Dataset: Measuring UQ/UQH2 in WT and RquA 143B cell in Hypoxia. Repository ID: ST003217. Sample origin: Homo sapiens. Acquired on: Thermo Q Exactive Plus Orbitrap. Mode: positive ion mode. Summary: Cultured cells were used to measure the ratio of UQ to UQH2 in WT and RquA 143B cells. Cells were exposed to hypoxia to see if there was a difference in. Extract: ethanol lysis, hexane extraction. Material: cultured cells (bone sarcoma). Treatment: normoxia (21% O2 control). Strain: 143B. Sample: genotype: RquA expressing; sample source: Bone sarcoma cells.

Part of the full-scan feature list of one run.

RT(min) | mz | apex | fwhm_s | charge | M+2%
5.86 | 885.675 | 5.1e4 | 5 | - | -
5.86 | 866.672 | 5.1e4 | 59 | - | -
5.87 | 602.618 | 6.2e4 | 3 | - | -
5.87 | 865.676 | 5.1e4 | 17 | - | -
5.88 | 724.514 | 4.6e4 | 43 | - | -
5.90 | 799.652 | 6.2e4 | 54 | - | -
5.90 | 842.670 | 4.4e4 | 2 | - | -
5.91 | 846.647 | 3.9e4 | 1 | - | -
5.92 | 817.601 | 6.4e4 | 6 | - | -
5.93 | 728.520 | 8.1e4 | 269 | - | -
5.94 | 842.665 | 4.4e4 | 2 | - | -
5.94 | 871.692 | 4.2e4 | 11 | - | -
5.94 | 922.785 | 4.1e4 | 3 | 1 | -
5.96 | 730.559 | 6.6e4 | 22 | - | -
5.97 | 804.569 | 5.6e4 | 57 | - | -
5.97 | 846.646 | 4.5e4 | 3 | - | -
5.97 | 842.643 | 4.3e4 | 2 | - | -
5.97 | 823.634 | 9.6e4 | 37 | - | -
5.97 | 776.641 | 9.3e4 | 15 | - | -
5.97 | 602.611 | 6.9e4 | 4 | - | -
5.98 | 685.555 | 4.2e4 | 6 | 1 | -
6.01 | 776.627 | 8.0e4 | 2 | - | -
6.01 | 846.630 | 4.0e4 | 2 | - | -
6.02 | 817.586 | 7.4e4 | 11 | - | -
6.02 | 704.566 | 6.5e4 | 3 | - | -
6.02 | 616.640 | 1.3e5 | 22 | - | -
6.02 | 842.646 | 4.2e4 | 1 | - | -
6.05 | 704.555 | 5.4e4 | 2 | - | -
6.05 | 890.690 | 4.3e4 | 11 | - | -
6.05 | 814.620 | 1.0e5 | 5 | - | -
6.06 | 865.679 | 4.3e4 | 18 | - | -
6.06 | 704.564 | 6.1e4 | 4 | - | -
6.07 | 730.550 | 6.3e4 | 2 | - | -
6.09 | 842.662 | 4.4e4 | 1 | - | -
6.12 | 814.633 | 1.1e5 | 2 | - | -
6.12 | 845.682 | 4.2e4 | 18 | - | -
6.12 | 842.651 | 3.9e4 | 1 | - | -
6.12 | 815.657 | 4.0e4 | 4 | - | -
6.13 | 846.641 | 3.9e4 | 4 | - | -
6.13 | 705.597 | 4.8e4 | 15 | - | -
